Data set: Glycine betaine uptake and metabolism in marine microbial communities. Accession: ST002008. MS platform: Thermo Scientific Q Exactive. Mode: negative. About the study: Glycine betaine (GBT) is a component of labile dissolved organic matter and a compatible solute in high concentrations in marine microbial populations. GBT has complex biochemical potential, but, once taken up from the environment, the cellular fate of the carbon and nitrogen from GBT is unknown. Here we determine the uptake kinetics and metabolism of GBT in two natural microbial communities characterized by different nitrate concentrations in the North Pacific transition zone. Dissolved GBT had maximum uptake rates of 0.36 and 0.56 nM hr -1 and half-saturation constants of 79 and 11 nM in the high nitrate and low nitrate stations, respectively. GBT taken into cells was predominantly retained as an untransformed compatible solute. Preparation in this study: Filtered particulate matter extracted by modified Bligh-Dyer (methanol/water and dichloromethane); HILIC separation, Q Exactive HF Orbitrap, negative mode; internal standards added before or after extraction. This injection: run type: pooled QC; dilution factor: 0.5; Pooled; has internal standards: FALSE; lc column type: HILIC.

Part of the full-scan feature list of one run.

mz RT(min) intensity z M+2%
116.9274 3.21 2.4e6 - -
106.0399 3.23 5.8e6 - -
91.0290 3.23 7.9e5 - -
107.0351 3.26 1.1e6 - -
132.0557 3.26 7.3e5 - -
61.0005 3.29 1.3e6 - -
61.0166 3.30 8.2e5 - -
96.9589 3.35 8.8e5 - -
60.0079 3.37 2.2e6 - -
129.0597 3.37 1.9e6 1 -
60.9667 3.38 1.1e6 - -
106.0399 3.40 8.3e6 1 -
107.0352 3.40 1.6e6 - -
109.0396 3.40 9.8e5 - -
91.0290 3.40 9.3e5 - -
129.0597 3.46 2.7e6 - -
61.9871 3.49 2.1e6 - -
61.0004 3.51 1.2e6 - -
60.9880 3.52 6.6e6 - -
62.9961 3.54 7.5e6 - -
60.0079 3.55 2.2e6 - -
60.9826 3.57 1.2e6 - -
106.0399 3.60 8.1e6 - -
107.0352 3.60 1.7e6 - -
61.0003 3.60 1.3e6 - -
132.0557 3.60 1.1e6 - -
109.0396 3.60 1.1e6 - -
60.9667 3.63 1.3e6 - -
61.9870 3.66 2.3e6 - -
60.9829 3.66 1.3e6 - -
94.9794 3.71 2.7e6 - -
61.9952 3.74 1.0e7 - -
61.0005 3.80 1.4e6 - -
60.9667 3.82 1.6e6 - -
60.9833 3.83 1.2e6 - -
61.0165 3.83 1.2e6 - -
61.9871 3.85 3.3e6 - -
107.0352 3.85 1.7e6 - -
132.0557 3.85 1.0e6 - -
126.9040 3.88 1.2e6 - -
60.9830 3.90 1.4e6 - -
107.0352 3.94 1.4e6 - -
82.0399 3.94 9.6e5 - -
106.0399 3.99 7.5e6 - -
61.9871 4.02 2.7e7 - -
209.9487 4.02 2.1e6 1 15
146.9650 4.02 1.0e6 - -
106.0399 4.10 1.2e7 1 -
107.0352 4.10 2.3e6 - -
83.0239 4.10 1.9e6 - -
109.0396 4.10 1.6e6 - -
132.0557 4.10 1.5e6 - -
60.9833 4.10 1.4e6 - -
91.0290 4.10 1.3e6 - -
145.0510 4.10 1.2e6 - -
82.0398 4.10 1.0e6 - -
92.0242 4.10 9.0e5 - -
120.0556 4.10 7.8e5 - -
65.0133 4.10 7.8e5 - -
107.0352 4.16 1.5e6 - -
114.9351 4.16 9.6e5 - -
132.0557 4.16 9.2e5 - -
60.9879 4.18 6.5e6 - -
60.9834 4.18 1.0e6 - -
114.0192 4.21 9.4e5 - -
115.0255 4.22 2.0e6 - -
60.9829 4.22 1.2e6 - -
60.9958 4.24 6.8e6 - -
82.0399 4.24 7.9e5 - -
61.0015 4.26 1.4e6 - -
60.9836 4.43 1.2e6 - -
60.8695 4.43 7.6e5 - -
83.0239 4.46 1.7e6 - -
107.0352 4.46 1.1e6 - -
106.0399 4.47 5.5e6 - -
61.9871 4.47 2.8e6 - -
179.0868 4.49 1.6e6 - -
60.9830 4.52 1.1e6 - -
60.8695 4.54 7.8e5 - -
61.0004 4.55 1.4e6 - -
116.9274 4.57 1.7e6 - -
60.9830 4.57 1.2e6 - -
61.9871 4.63 2.5e6 - -
60.9667 4.63 1.1e6 - -
61.0165 4.69 8.0e5 - -
60.9826 4.75 9.1e5 - -
60.9830 4.77 1.2e6 - -
109.0396 4.80 1.1e6 - -
82.0399 4.80 8.3e5 - -
132.0557 4.80 7.3e5 - -
106.0399 4.82 6.0e6 1 -
83.0239 4.82 1.5e6 - -
107.0352 4.82 1.2e6 - -
114.9351 4.86 9.8e5 - -
61.0009 4.91 1.2e6 - -
94.9795 4.93 4.3e6 1 3
60.9830 4.94 1.3e6 - -
106.0399 4.97 3.4e6 - -
93.0002 4.99 1.1e6 - -
61.0166 5.02 1.1e6 - -
60.9667 5.04 1.2e6 - -
60.9841 5.07 8.8e5 - -
61.9871 5.11 2.4e6 - -
61.0009 5.13 1.2e6 - -
61.0166 5.18 1.0e6 - -
60.9879 5.19 6.4e6 - -
106.0399 5.21 5.1e6 - -
60.9830 5.21 1.4e6 - -
60.9831 5.25 1.3e6 - -
107.0352 5.27 1.4e6 - -
109.0396 5.27 1.0e6 - -
82.0398 5.27 8.7e5 - -
114.9352 5.30 9.5e5 - -
89.0232 5.31 1.3e6 - -
83.0239 5.35 1.9e6 - -
107.0352 5.35 1.5e6 - -
91.0290 5.35 9.7e5 - -
82.0399 5.35 9.3e5 - -
132.0557 5.35 8.7e5 - -
109.0396 5.38 1.3e6 - -
106.0400 5.48 8.4e6 - -
60.9830 5.48 1.4e6 - -
145.0510 5.48 7.6e5 - -
61.0006 5.51 1.3e6 - -
60.9828 5.55 1.2e6 - -
136.0403 5.56 2.5e6 1 -
61.9871 5.64 2.6e6 - -
60.9831 5.66 1.3e6 - -
61.0166 5.73 9.0e5 - -
106.0399 5.78 1.0e7 1 -
107.0352 5.78 1.7e6 - -
109.0396 5.78 1.5e6 - -
91.0290 5.78 1.2e6 - -
60.9957 5.80 6.6e6 - -
60.9831 5.84 1.2e6 - -
106.0399 5.86 7.8e6 - -
82.0399 5.86 9.5e5 - -
65.0133 5.86 7.5e5 - -
60.9878 5.89 5.9e6 - -
61.9871 5.89 2.5e6 - -
60.9834 5.89 1.2e6 - -
61.0013 5.89 1.0e6 - -
60.9831 6.07 1.2e6 - -
106.0399 6.14 1.9e7 1 -
60.9879 6.14 5.9e6 - -
83.0239 6.14 4.1e6 - -
107.0352 6.14 3.1e6 - -
109.0396 6.14 2.8e6 - -
82.0398 6.14 2.2e6 - -
65.0133 6.14 2.1e6 - -
91.0290 6.14 1.9e6 - -
92.0242 6.14 1.7e6 - -
145.0510 6.14 1.6e6 - -
132.0557 6.14 1.5e6 - -
120.0556 6.14 1.1e6 - -
136.0506 6.14 9.2e5 - -
82.0286 6.14 7.6e5 - -
110.0348 6.14 7.5e5 - -
134.0350 6.14 7.5e5 - -
114.9352 6.15 9.4e5 - -
60.9668 6.20 1.2e6 - -
124.9903 6.21 5.0e6 - -
106.0399 6.23 5.2e6 - -
82.0399 6.23 7.4e5 - -
109.0396 6.29 1.0e6 - -
114.9352 6.33 8.6e5 - -
60.9831 6.35 1.1e6 - -
61.9871 6.38 2.5e6 - -
61.9871 6.43 2.0e6 - -
106.0399 6.44 8.3e6 1 -
107.0352 6.44 1.5e6 - -
132.0557 6.44 1.2e6 - -
109.0396 6.44 1.1e6 - -
83.0239 6.46 1.3e6 - -
91.0290 6.46 7.6e5 - -
61.0009 6.47 1.1e6 - -
80.9156 6.47 1.0e6 - -
60.9829 6.52 1.2e6 - -
61.0004 6.63 1.3e6 - -
61.0166 6.69 9.4e5 - -
301.6833 6.72 1.6e6 - -
60.9827 6.72 1.3e6 - -
80.9156 6.81 3.0e7 - -
142.9163 6.81 2.8e6 - -
61.0004 6.81 1.4e6 - -
78.9177 6.83 2.3e7 - -
140.9183 6.83 2.4e6 - -
61.1145 6.84 7.5e5 - -
61.0165 6.86 1.1e6 - -
60.9667 6.88 1.5e6 - -
61.0174 6.88 7.7e5 - -
182.8243 6.92 8.7e5 - -
180.8415 6.94 2.2e6 - -
178.8434 6.94 2.2e6 - -
106.0399 6.99 5.4e6 1 -
83.0239 6.99 1.3e6 - -
107.0352 6.99 1.2e6 - -
109.0396 6.99 9.9e5 - -
82.0399 6.99 8.1e5 - -
60.9829 7.05 1.4e6 - -
106.0399 7.11 3.6e6 - -
60.9958 7.17 6.3e6 - -
303.6814 7.21 1.9e6 - -
305.6794 7.21 1.1e6 - -
114.9351 7.21 7.7e5 - -
107.0352 7.32 1.0e6 - -
60.9918 7.35 6.7e8 - -
62.9961 7.44 7.9e6 - -
61.0165 7.47 1.1e6 - -
61.0005 7.49 1.3e6 - -
106.0400 7.50 4.0e6 - -
60.9667 7.52 1.4e6 - -
60.9830 7.61 1.2e6 - -
116.9275 7.69 9.9e5 - -
60.9957 7.70 6.8e6 - -
61.9871 7.73 2.6e6 - -
107.0352 7.73 1.1e6 - -
61.0006 7.75 1.4e6 - -
60.0079 7.76 2.9e6 - -
106.0399 7.76 2.2e6 1 -
60.9829 7.79 1.2e6 - -
60.9667 7.84 1.1e6 - -
96.9686 7.85 1.5e6 - -
106.0399 7.90 3.5e6 - -
61.9871 7.90 2.0e6 - -
136.8907 7.90 1.6e6 - -
107.0352 7.90 1.4e6 - -
132.0557 7.90 7.5e5 - -
169.8333 7.93 1.4e6 - -
106.0399 7.94 2.1e6 - -
167.8360 7.94 1.2e6 - -
60.9836 7.96 8.0e5 - -
132.8668 7.97 9.7e5 - -
170.8326 7.97 8.0e5 - -
60.9668 8.00 1.6e6 - -
61.0165 8.00 9.6e5 - -
61.0173 8.02 9.9e5 - -
60.9830 8.10 9.6e5 - -
155.0011 8.11 1.6e6 - -
98.9657 8.11 1.4e6 - -
61.9952 8.14 6.9e6 - -
60.9957 8.19 4.9e6 - -
132.8668 8.25 1.4e6 - -
92.9268 8.27 1.5e6 - -
134.8640 8.27 9.2e5 - -
155.0011 8.28 1.4e6 - -
60.9832 8.35 8.7e5 - -
61.0004 8.38 9.4e5 - -
132.8668 8.47 1.2e6 - -
61.9871 8.52 1.6e6 - -
61.0170 8.52 8.5e5 - -
106.0399 8.62 3.3e6 1 -
94.9239 8.62 1.1e6 - -
60.9958 8.63 3.0e6 - -
61.9871 8.84 1.7e6 - -
96.9686 8.85 8.8e6 - -
98.9657 8.85 3.7e6 1 -
70.9448 8.91 7.7e5 - -
61.9953 8.93 3.1e6 - -
61.9870 8.95 1.8e6 - -
92.9268 9.03 1.5e6 - -
167.0124 9.04 1.3e6 - -
94.9239 9.04 1.2e6 - -
128.8911 9.06 3.3e6 1 109
154.0171 9.06 1.6e6 - -
132.8853 9.06 1.5e6 1 19
244.0826 9.07 1.7e6 1 -
61.0165 9.07 9.0e5 - -
60.9667 9.09 1.4e6 - -
155.9103 9.09 1.3e6 1 80
61.0005 9.09 1.1e6 - -
134.8936 9.11 4.6e6 - -
169.8332 9.11 1.3e6 - -
170.8325 9.11 1.2e6 - -
167.8359 9.11 1.1e6 - -
171.8307 9.11 7.3e5 - -
61.0007 9.22 1.3e6 - -
60.9830 9.22 1.2e6 - -
166.0535 9.22 9.0e5 - -
106.0399 9.23 3.6e6 - -
61.9871 9.23 2.6e6 - -
107.0351 9.23 1.1e6 - -
60.9832 9.31 1.4e6 - -
60.9957 9.38 6.5e6 - -
116.9274 9.38 1.4e6 - -
60.9879 9.41 6.6e6 - -
61.0004 9.45 1.2e6 - -
167.0202 9.45 7.9e5 - -
135.0289 9.48 2.2e6 - -
107.0352 9.50 1.4e6 - -
61.0164 9.52 8.5e5 - -
80.9640 9.53 1.1e6 - -
61.0172 9.55 8.3e5 - -
106.0399 9.56 5.2e6 1 -
83.0239 9.56 1.4e6 - -
109.0396 9.56 1.3e6 - -
115.0026 9.64 2.6e6 - -
61.0171 9.64 8.5e5 - -
60.9829 9.67 1.4e6 - -
60.8695 9.70 7.4e5 - -
107.0352 9.73 1.4e6 - -
60.9668 9.75 1.6e6 - -
61.0165 9.77 1.0e6 - -
60.9958 9.81 6.4e6 - -
253.0930 9.86 9.9e5 - -
61.9871 9.88 2.5e6 - -
60.9822 9.93 9.4e5 - -
61.0004 9.94 1.3e6 - -
245.0431 9.94 1.1e6 - -
106.0399 9.99 4.8e6 1 -
132.0557 9.99 9.1e5 - -
124.0063 10.02 4.3e6 - -
60.9831 10.07 1.4e6 - -
60.9667 10.08 1.1e6 - -
106.0399 10.16 7.2e6 1 -
107.0352 10.16 2.8e6 - -
109.0396 10.16 1.9e6 - -
83.0239 10.16 1.8e6 - -
132.0557 10.16 1.3e6 - -
128.0315 10.16 1.2e6 - -
145.0510 10.16 1.2e6 - -
91.0290 10.16 7.8e5 - -
82.0286 10.16 7.3e5 - -
60.9833 10.21 1.2e6 - -
61.0006 10.24 1.4e6 - -
60.9668 10.27 1.2e6 - -
60.9829 10.28 1.1e6 - -
61.0166 10.28 9.8e5 - -
107.0352 10.30 1.3e6 - -
60.9957 10.44 6.9e6 - -
60.9832 10.45 1.4e6 - -
253.0929 10.48 1.0e6 - -
60.9667 10.50 1.3e6 - -
107.0352 10.62 1.4e6 - -
60.8695 10.65 7.8e5 - -
121.0284 10.67 2.0e6 1 -
60.9667 10.67 8.9e5 - -
165.0186 10.69 5.8e6 - -
61.9870 10.70 2.4e6 - -
60.9830 10.70 1.3e6 - -
76.9688 10.70 1.1e6 - -
172.9572 10.72 3.1e6 - -
337.9063 10.72 9.4e5 - -
154.9465 10.73 1.2e6 - -
94.9794 10.75 1.1e7 - -
61.0009 10.75 1.4e6 - -
60.9879 10.76 6.9e6 - -
106.0399 10.83 2.7e6 - -
107.0352 10.83 8.7e5 - -
60.9830 10.87 1.4e6 - -
60.9958 10.89 6.7e6 - -
61.0012 10.90 1.4e6 - -
60.9827 10.92 9.5e5 - -
60.8695 11.00 7.6e5 - -
60.9834 11.01 1.4e6 - -
61.0005 11.15 1.3e6 - -
60.0079 11.20 2.2e6 - -
60.9666 11.20 1.5e6 - -
61.0166 11.20 8.8e5 - -
60.9879 11.23 7.0e6 - -
60.9831 11.23 1.4e6 - -
107.0352 11.35 1.2e6 - -
132.0557 11.45 1.4e6 - -
61.9870 11.48 2.1e6 - -
61.0013 11.51 1.3e6 - -
106.0399 11.52 8.8e6 1 -
107.0351 11.52 2.8e6 - -
109.0396 11.52 1.9e6 - -
83.0239 11.52 1.7e6 - -
132.0557 11.52 1.6e6 - -
91.0290 11.52 1.2e6 - -
145.0509 11.52 1.0e6 - -
131.0350 11.52 8.4e5 - -
148.0507 11.52 7.3e5 - -
65.0133 11.59 8.5e5 - -
60.9667 11.60 1.9e6 - -
61.0013 11.60 1.0e6 - -
61.0166 11.62 1.3e6 - -
60.9879 11.63 6.4e6 - -
60.9831 11.65 1.4e6 - -
61.9870 11.66 2.0e6 - -
106.0399 11.71 3.5e6 - -
317.0549 11.71 3.3e6 1 5
61.0005 11.71 1.4e6 - -
146.0450 11.72 2.5e6 1 -
61.0164 11.77 7.8e5 - -
61.0174 11.79 8.3e5 - -
353.1495 11.88 2.3e6 - -
61.0006 11.90 1.3e6 - -
60.9832 11.94 1.4e6 - -
61.0010 11.99 1.2e6 - -
60.8695 12.06 7.8e5 - -
121.0433 12.07 2.9e6 1 -
117.0182 12.09 1.2e6 - -
60.9879 12.12 6.8e6 - -
60.9667 12.12 1.2e6 - -
61.0005 12.15 1.5e6 - -
60.9823 12.20 9.9e5 - -
60.9667 12.23 8.2e5 - -
60.9831 12.29 1.4e6 - -
